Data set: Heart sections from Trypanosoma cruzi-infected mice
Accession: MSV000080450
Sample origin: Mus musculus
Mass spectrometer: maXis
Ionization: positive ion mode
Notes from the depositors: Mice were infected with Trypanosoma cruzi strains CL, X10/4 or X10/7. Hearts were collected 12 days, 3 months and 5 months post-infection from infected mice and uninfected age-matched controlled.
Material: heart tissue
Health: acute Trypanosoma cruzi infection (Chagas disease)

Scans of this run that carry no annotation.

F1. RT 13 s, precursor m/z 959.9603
[81.0336, 11]
[112.0393, 19]
[131.0875, 16]
[151.9483, 11]
[173.9931, 13]
[212.9144, 23]
[247.9384, 20]
[250.8982, 10]
[265.9408, 14]
[266.9259, 11]
[268.9160, 10]
[270.9538, 31]
[280.8951, 17]
[287.9966, 11]
[321.9380, 15]
[340.9155, 16]
[356.8966, 11]
[361.9167, 16]
[373.9239, 13]
[393.2100, 16]
[403.9431, 11]
[433.9703, 17]
[490.9243, 11]
[521.1603, 21]
[565.9451, 12]
[583.7320, 12]
[601.9510, 15]
[611.9504, 10]
[618.9401, 10]
[678.0201, 18]
[713.9687, 24]
[790.0046, 11]
[825.9639, 11]
[922.0134, 18]
[957.9940, 75]
[959.9648, 100]

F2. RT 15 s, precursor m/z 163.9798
[82.0687, 43]
[85.0298, 100]
[86.0339, 80]
[102.0922, 42]
[103.0418, 97]
[103.0970, 11]
[104.0436, 81]
[105.0449, 41]
[110.0618, 30]
[124.0865, 38]

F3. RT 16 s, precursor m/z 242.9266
[82.0552, 5]
[84.0842, 49]
[94.0413, 5]
[96.9234, 5]
[98.0972, 12]
[104.1102, 18]
[112.0530, 14]
[114.0693, 9]
[124.1206, 7]
[126.0273, 6]
[126.0700, 5]
[132.0783, 5]
[169.9944, 5]
[185.9646, 6]
[187.9658, 5]
[196.0978, 12]
[196.8784, 4]
[213.1669, 5]
[241.1548, 100]

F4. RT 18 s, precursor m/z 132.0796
[87.0581, 15]
[87.0812, 11]
[90.0580, 100]
[91.0614, 3]
[114.0681, 5]
[132.0793, 86]

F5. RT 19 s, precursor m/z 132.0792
[86.0988, 5]
[87.0583, 13]
[87.0814, 9]
[90.0576, 100]
[114.0695, 5]
[132.0790, 72]

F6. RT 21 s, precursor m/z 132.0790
[86.0991, 11]
[87.0579, 12]
[87.0815, 6]
[90.0574, 100]
[114.0687, 5]
[132.0792, 67]

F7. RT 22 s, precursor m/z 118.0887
[87.9869, 8]
[92.1259, 3]
[100.1156, 14]
[105.0077, 6]
[106.0091, 5]
[118.0899, 100]

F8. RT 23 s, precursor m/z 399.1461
[75.0304, 14]
[90.0584, 35]
[97.0308, 30]
[102.0610, 13]
[113.0380, 7]
[124.0322, 7]
[125.0048, 6]
[132.0600, 8]
[132.0809, 46]
[136.0644, 100]
[137.0464, 33]
[138.0594, 7]
[144.0637, 6]
[156.9733, 11]
[166.0007, 8]
[174.9760, 6]
[181.9978, 9]
[184.0156, 18]
[186.0139, 6]
[186.9728, 7]
[190.0777, 7]
[199.9890, 10]
[213.9783, 6]
[216.9960, 7]
[225.0601, 6]
[240.0122, 7]
[250.0831, 12]
[256.8829, 9]
[281.1410, 7]
[291.0278, 7]
[298.0987, 14]
[299.0815, 7]
[301.0256, 11]
[307.0014, 7]
[312.9195, 6]
[361.2836, 9]

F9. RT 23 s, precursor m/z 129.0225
[82.0148, 11]
[84.0467, 100]
[84.0830, 42]
[86.9940, 10]
[95.0130, 7]
[100.0272, 16]
[105.0043, 12]
[112.9927, 10]
[123.0181, 22]

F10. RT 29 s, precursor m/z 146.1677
[84.0456, 29]
[84.0837, 100]
[85.0303, 5]
[86.9954, 7]
[87.0138, 8]
[112.1142, 73]
[118.0653, 4]
[130.0583, 9]
[130.9889, 5]
[131.0539, 13]
[146.1673, 13]

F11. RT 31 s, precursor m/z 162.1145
[84.0828, 11]
[84.9658, 21]
[91.0580, 13]
[99.0482, 11]
[103.0405, 100]
[119.9454, 11]
[131.0512, 19]
[132.0232, 10]
[133.0604, 4]
[162.1144, 54]

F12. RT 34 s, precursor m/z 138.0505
[82.0425, 37]
[83.0257, 5]
[92.0279, 16]
[94.0433, 39]
[95.0199, 7]
[95.0495, 7]
[110.0376, 100]
[111.0392, 6]
[119.0386, 78]
[120.0386, 10]
[121.0673, 10]
[128.0479, 9]
[138.0482, 18]

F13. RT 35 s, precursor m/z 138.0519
[82.0418, 55]
[91.0593, 8]
[92.0281, 10]
[93.9896, 12]
[94.0424, 36]
[105.0455, 9]
[108.9534, 9]
[110.0371, 100]
[111.0387, 16]
[114.9686, 11]
[119.0381, 92]
[120.0209, 22]
[120.0352, 25]
[120.0673, 5]
[138.0517, 76]

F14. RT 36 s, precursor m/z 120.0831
[74.9546, 8]
[76.9818, 5]
[77.0404, 9]
[80.0537, 10]
[91.0537, 9]
[93.0353, 11]
[93.0731, 5]
[95.0528, 20]
[96.9972, 11]
[103.0565, 99]
[105.0466, 23]
[120.0827, 100]

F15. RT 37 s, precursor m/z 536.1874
[136.0640, 100]
[137.0482, 62]
[268.1048, 15]

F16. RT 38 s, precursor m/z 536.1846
[136.0635, 100]
[137.0478, 59]
[268.1060, 19]

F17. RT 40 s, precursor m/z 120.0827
[78.9894, 5]
[91.0584, 18]
[92.0215, 5]
[92.0604, 5]
[93.0752, 11]
[95.0521, 10]
[103.0562, 100]
[105.0465, 25]
[120.0836, 95]

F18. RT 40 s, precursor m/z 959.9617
[136.0635, 11]
[137.0483, 43]
[152.0611, 8]
[159.0318, 14]
[174.0395, 12]
[189.9729, 7]
[207.9941, 10]
[216.9498, 11]
[258.9531, 12]
[264.9916, 8]
[270.9482, 11]
[300.0141, 11]
[307.0414, 10]
[315.9964, 7]
[325.0485, 10]
[360.0410, 10]
[388.0556, 10]
[408.9693, 14]
[447.9094, 7]
[449.9243, 8]
[454.8718, 10]
[465.9268, 9]
[483.7811, 10]
[524.9360, 9]
[561.9459, 10]
[566.8150, 10]
[581.8668, 13]
[590.0876, 7]
[601.9565, 7]
[712.9814, 10]
[714.9501, 8]
[790.6171, 10]
[822.9175, 8]
[825.9748, 16]
[899.7334, 10]
[957.9849, 100]

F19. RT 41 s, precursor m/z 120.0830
[79.0570, 6]
[80.0543, 9]
[91.0559, 18]
[95.0501, 8]
[103.0555, 83]
[104.0490, 10]
[105.0477, 17]
[106.0434, 7]
[120.0839, 100]

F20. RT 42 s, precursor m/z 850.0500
[86.9846, 4]
[90.0175, 7]
[95.0171, 4]
[119.9982, 4]
[130.0538, 5]
[166.9567, 4]
[172.0076, 5]
[173.9991, 7]
[175.9833, 6]
[182.9749, 9]
[184.9668, 4]
[243.9464, 4]
[245.9380, 19]
[247.9344, 7]
[254.9706, 5]
[276.0019, 4]
[289.9438, 4]
[297.9362, 4]
[299.9309, 4]
[319.9249, 4]
[320.9215, 8]
[328.9699, 5]
[334.9264, 6]
[359.9438, 10]
[431.9471, 10]
[440.9539, 4]
[451.9592, 10]
[453.9151, 4]
[462.1788, 4]
[473.9358, 4]
[502.0065, 4]
[655.9885, 10]
[675.9753, 12]
[808.0005, 100]
[808.9913, 19]
[850.0378, 9]

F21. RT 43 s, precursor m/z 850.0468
[78.0280, 5]
[99.9519, 5]
[137.0462, 5]
[175.9909, 6]
[217.9831, 6]
[236.9653, 4]
[243.9435, 6]
[245.9347, 20]
[246.9212, 12]
[247.9323, 7]
[250.0913, 4]
[263.9473, 4]
[266.9234, 4]
[299.9358, 5]
[308.9534, 4]
[317.9299, 6]
[319.9290, 5]
[329.2626, 4]
[331.2074, 4]
[337.9467, 6]
[348.9737, 5]
[366.0155, 4]
[368.9766, 5]
[389.9342, 4]
[429.1724, 4]
[449.9398, 4]
[471.9562, 4]
[543.9482, 8]
[563.9663, 9]
[583.9679, 9]
[675.9821, 15]
[693.9717, 6]
[694.8963, 4]
[807.4691, 4]
[807.9997, 100]
[808.9988, 13]

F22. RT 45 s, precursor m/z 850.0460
[116.0319, 4]
[136.0646, 5]
[137.0477, 11]
[153.9899, 4]
[155.0059, 5]
[159.0303, 4]
[173.9977, 4]
[223.9693, 4]
[232.9229, 4]
[236.9617, 6]
[245.9135, 4]
[245.9409, 10]
[247.9315, 6]
[248.9213, 3]
[254.9847, 5]
[320.9487, 5]
[324.9182, 4]
[335.9408, 4]
[357.9521, 4]
[359.9432, 4]
[389.9756, 3]
[431.9409, 4]
[523.9515, 4]
[524.9547, 4]
[543.9493, 7]
[563.9613, 5]
[592.4023, 4]
[636.9680, 4]
[650.5321, 4]
[655.9796, 10]
[675.9838, 13]
[693.9891, 4]
[808.0033, 100]
[809.0071, 19]
[810.0054, 4]
[850.0583, 14]

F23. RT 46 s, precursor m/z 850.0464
[137.0499, 6]
[175.9910, 8]
[182.9688, 7]
[201.9147, 3]
[229.9621, 4]
[245.9376, 13]
[246.9207, 3]
[247.0363, 3]
[250.9300, 4]
[299.9276, 5]
[317.9440, 6]
[318.9248, 4]
[319.9347, 8]
[320.9190, 7]
[339.9409, 5]
[357.9493, 4]
[359.9573, 3]
[411.9445, 5]
[451.9632, 6]
[471.9652, 4]
[523.9645, 7]
[543.9601, 9]
[563.9712, 8]
[607.9923, 3]
[655.1931, 3]
[655.9764, 5]
[675.9818, 11]
[693.9973, 7]
[695.9883, 3]
[808.0008, 100]
[808.9938, 12]
[850.0447, 8]

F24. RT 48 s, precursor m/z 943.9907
[104.1086, 6]
[136.0644, 6]
[137.0520, 16]
[174.0805, 8]
[359.2497, 6]
[361.9857, 8]
[417.9680, 8]
[424.9452, 5]
[445.8538, 8]
[456.9287, 9]
[464.0038, 9]
[481.1335, 4]
[520.7781, 5]
[532.8815, 6]
[556.7484, 5]
[565.8920, 11]
[576.0160, 4]
[607.7809, 8]
[678.3387, 10]
[726.7595, 12]
[766.9778, 5]
[778.4282, 9]
[844.2421, 4]
[858.8430, 4]
[876.9976, 5]
[902.5247, 6]
[922.9836, 4]
[923.5990, 8]
[941.4860, 6]
[941.7319, 5]
[943.9982, 100]

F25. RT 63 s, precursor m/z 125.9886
[79.0571, 4]
[82.0742, 6]
[84.9617, 100]
[109.0432, 7]
[111.0359, 7]
[120.9850, 12]

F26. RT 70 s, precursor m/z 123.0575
[77.0421, 4]
[80.0523, 70]
[81.0548, 4]
[92.0535, 3]
[96.0483, 34]
[123.0579, 100]

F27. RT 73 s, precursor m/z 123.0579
[78.0361, 9]
[80.0521, 87]
[96.0473, 21]
[106.0327, 4]
[123.0585, 100]

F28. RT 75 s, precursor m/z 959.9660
[93.0309, 15]
[129.1403, 15]
[148.9792, 17]
[208.9983, 8]
[211.9491, 18]
[211.9687, 18]
[245.9385, 19]
[247.9343, 12]
[321.9353, 9]
[336.9443, 12]
[342.8592, 10]
[342.9016, 9]
[370.9686, 12]
[380.0095, 8]
[431.9361, 10]
[468.9397, 15]
[506.8036, 9]
[522.9462, 14]
[581.9423, 8]
[603.2634, 16]
[633.9500, 15]
[665.8069, 10]
[689.8123, 15]
[713.8419, 10]
[713.9507, 11]
[726.9670, 13]
[825.9794, 16]
[826.9782, 5]
[922.0048, 14]
[954.4749, 5]
[956.6141, 8]
[957.6313, 7]
[957.9062, 5]
[957.9928, 100]
[959.9677, 45]

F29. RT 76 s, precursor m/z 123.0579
[78.0359, 12]
[80.0523, 98]
[96.0462, 30]
[105.0481, 6]
[123.0569, 100]

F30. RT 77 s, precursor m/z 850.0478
[92.0363, 6]
[95.0124, 4]
[122.9893, 3]
[146.0274, 4]
[149.9709, 3]
[155.0040, 7]
[164.9563, 4]
[173.9902, 3]
[203.9619, 4]
[226.9391, 3]
[232.9169, 4]
[234.9667, 7]
[242.9728, 3]
[245.9394, 28]
[248.9174, 4]
[266.9287, 6]
[297.9375, 4]
[299.9301, 4]
[358.9314, 4]
[359.9440, 6]
[411.9517, 3]
[451.9517, 8]
[477.8735, 3]
[523.9617, 5]
[527.7149, 4]
[543.9578, 6]
[563.9724, 4]
[583.9623, 4]
[655.9637, 4]
[675.9779, 11]
[676.9963, 3]
[695.9748, 3]
[807.9974, 100]
[809.0042, 13]
[810.0028, 4]
[850.0452, 16]
